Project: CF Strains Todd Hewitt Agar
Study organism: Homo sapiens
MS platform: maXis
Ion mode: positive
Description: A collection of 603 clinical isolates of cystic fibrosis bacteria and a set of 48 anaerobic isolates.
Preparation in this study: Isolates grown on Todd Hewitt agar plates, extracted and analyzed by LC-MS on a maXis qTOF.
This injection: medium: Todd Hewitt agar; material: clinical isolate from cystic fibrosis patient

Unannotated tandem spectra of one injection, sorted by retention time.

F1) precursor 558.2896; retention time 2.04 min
**++++ [> 70 %]** 226.116
**+++ [30–70 %]** 358.174
**++ [10–30 %]** 59.949 / 140.072 / 144.080 / 146.063 / 152.106 / 161.838 / 169.133 / 183.051 / 188.061 / 190.092 / 195.113 / 198.084 / 199.188 / 200.143 / 204.066 / 205.097 / 217.119 / 220.084 / 226.162 / 229.155 / 230.110 / 231.093 / 232.108 / 243.108 / 244.131 / 261.116 / 269.101 / 269.127 / 305.014 / 357.197 / 445.138 / 493.233 / 500.274 / 541.369

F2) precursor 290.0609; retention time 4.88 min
**++++ [> 70 %]** 207.054
**+++ [30–70 %]** 179.059 / 253.043 / 255.044
**++ [10–30 %]** 97.075 / 150.021 / 180.061 / 181.076 / 208.058 / 219.017 / 225.065 / 237.032 / 251.010 / 262.045 / 271.189 / 273.054
**+ [≤ 10 %]** 74.913 / 124.997 / 131.063 / 159.068 / 160.025 / 168.034 / 174.049 / 183.935 / 186.043 / 188.072 / 207.141 / 239.028 / 246.030 / 248.047 / 254.877 / 256.081 / 269.019 / 270.181 / 274.051 / 288.003

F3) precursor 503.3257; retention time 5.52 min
**++++ [> 70 %]** 244.169
**+++ [30–70 %]** 260.163
**++ [10–30 %]** 245.173 / 261.167
**+ [≤ 10 %]** 103.050 / 107.969 / 141.983 / 151.119 / 158.062 / 162.063 / 178.088 / 181.080 / 187.906 / 191.077 / 201.163 / 209.952 / 224.926 / 229.135 / 236.206 / 237.197 / 244.966 / 246.911 / 250.079 / 251.177 / 262.166 / 269.117 / 275.115 / 280.936 / 285.062 / 309.115 / 319.014 / 326.974 / 341.151 / 361.106 / 371.031 / 417.034

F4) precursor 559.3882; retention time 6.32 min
**++++ [> 70 %]** 272.199 / 288.194
**+++ [30–70 %]** 270.184 / 289.201
**++ [10–30 %]** 273.204
**+ [≤ 10 %]** 83.084 / 88.905 / 129.055 / 133.065 / 140.921 / 159.071 / 172.078 / 179.005 / 185.107 / 207.113 / 226.117 / 237.050 / 240.944 / 247.214 / 250.170 / 252.970 / 268.039 / 270.136 / 271.189 / 274.211 / 274.878 / 275.171 / 276.088 / 285.211 / 291.038 / 291.150 / 292.162 / 294.187 / 372.154 / 444.129 / 548.316

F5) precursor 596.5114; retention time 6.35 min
**++++ [> 70 %]** 272.199
**+++ [30–70 %]** 270.185 / 273.207 / 310.178 / 325.321
**++ [10–30 %]** 86.996 / 115.038 / 147.116 / 175.093 / 237.218 / 247.108 / 262.970 / 277.147 / 308.289 / 309.288 / 317.181 / 326.320 / 327.200 / 327.319 / 328.158 / 348.322 / 350.935 / 357.144 / 360.141 / 372.188 / 402.169 / 432.066 / 442.915 / 461.113 / 470.806 / 471.121 / 505.043 / 510.266 / 520.932 / 562.115 / 594.394

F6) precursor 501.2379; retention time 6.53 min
**++++ [> 70 %]** 335.151 / 409.192
**+++ [30–70 %]** 353.163
**++ [10–30 %]** 120.066 / 129.102 / 131.004 / 132.174 / 150.010 / 176.007 / 179.085 / 193.075 / 202.120 / 215.134 / 221.091 / 234.970 / 239.148 / 250.066 / 266.155 / 280.090 / 283.025 / 294.108 / 312.904 / 317.136 / 318.136 / 319.135 / 320.240 / 332.040 / 336.153 / 340.989 / 393.225 / 410.193 / 410.979 / 458.206
**+ [≤ 10 %]** 244.167 / 294.995 / 417.071

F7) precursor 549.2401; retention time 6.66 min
**++++ [> 70 %]** 475.201
**++ [10–30 %]** 135.000 / 136.079 / 140.163 / 177.161 / 215.137 / 226.085 / 232.982 / 237.145 / 247.008 / 264.950 / 270.015 / 273.124 / 280.110 / 309.028 / 337.117 / 345.080 / 348.898 / 359.252 / 385.034 / 399.189 / 411.113 / 419.177 / 421.174 / 422.178 / 434.919 / 437.975 / 447.218 / 458.198 / 458.956 / 493.205 / 494.212 / 494.246 / 496.206 / 546.368 / 547.400

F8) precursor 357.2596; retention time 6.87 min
**++++ [> 70 %]** 357.258
**++ [10–30 %]** 109.103 / 111.117 / 188.973 / 205.144 / 260.965
**+ [≤ 10 %]** 83.084 / 91.051 / 95.083 / 98.975 / 133.035 / 135.120 / 137.078 / 140.035 / 145.047 / 149.015 / 165.091 / 175.145 / 180.014 / 196.131 / 197.123 / 198.015 / 202.960 / 224.214 / 234.964 / 245.068 / 249.859 / 250.007 / 253.011 / 263.115 / 267.974 / 290.167 / 293.001 / 301.125 / 340.109 / 353.356

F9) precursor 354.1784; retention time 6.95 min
**++++ [> 70 %]** 336.325
**+++ [30–70 %]** 337.330
**++ [10–30 %]** 154.125 / 155.151 / 200.126 / 224.126 / 312.251 / 338.332
**+ [≤ 10 %]** 77.902 / 83.084 / 99.060 / 111.119 / 137.140 / 138.045 / 143.127 / 144.103 / 149.010 / 163.145 / 177.163 / 182.118 / 183.126 / 196.142 / 198.188 / 202.105 / 206.118 / 219.023 / 235.869 / 247.004 / 280.109 / 281.268 / 282.280 / 297.149 / 317.772 / 325.315 / 329.177 / 337.389

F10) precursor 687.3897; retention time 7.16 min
**++++ [> 70 %]** 687.393
**++ [10–30 %]** 315.100 / 395.275 / 396.281 / 517.273 / 541.328 / 685.426
**+ [≤ 10 %]** 120.081 / 137.882 / 169.043 / 171.138 / 186.152 / 187.897 / 193.003 / 211.135 / 222.969 / 240.095 / 241.030 / 270.986 / 287.170 / 313.294 / 315.133 / 316.098 / 316.933 / 385.037 / 385.158 / 413.258 / 431.033 / 465.185 / 467.211 / 506.254 / 509.287 / 518.258 / 542.329 / 549.487 / 599.221

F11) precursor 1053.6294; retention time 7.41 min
**++++ [> 70 %]** 549.298
**+++ [30–70 %]** 550.302
**++ [10–30 %]** 551.303
**+ [≤ 10 %]** 219.017 / 260.855 / 319.226 / 379.168 / 380.169 / 382.221 / 410.172 / 411.232 / 457.277 / 492.676 / 499.806 / 503.363 / 527.124 / 527.156 / 527.315 / 527.393 / 528.309 / 529.308 / 531.684 / 543.285 / 544.293 / 545.282 / 545.325 / 545.390 / 546.304 / 547.340 / 548.454 / 549.379 / 551.237 / 552.306 / 561.293 / 565.294 / 569.950

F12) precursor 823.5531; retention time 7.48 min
**++++ [> 70 %]** 527.317
**++ [10–30 %]** 528.320 / 529.328
**+ [≤ 10 %]** 111.117 / 211.137 / 232.856 / 256.100 / 275.045 / 281.875 / 301.120 / 319.223 / 357.192 / 392.220 / 438.964 / 453.117 / 527.264 / 527.396 / 527.439 / 528.418 / 530.324 / 533.212 / 543.349 / 559.294 / 779.370
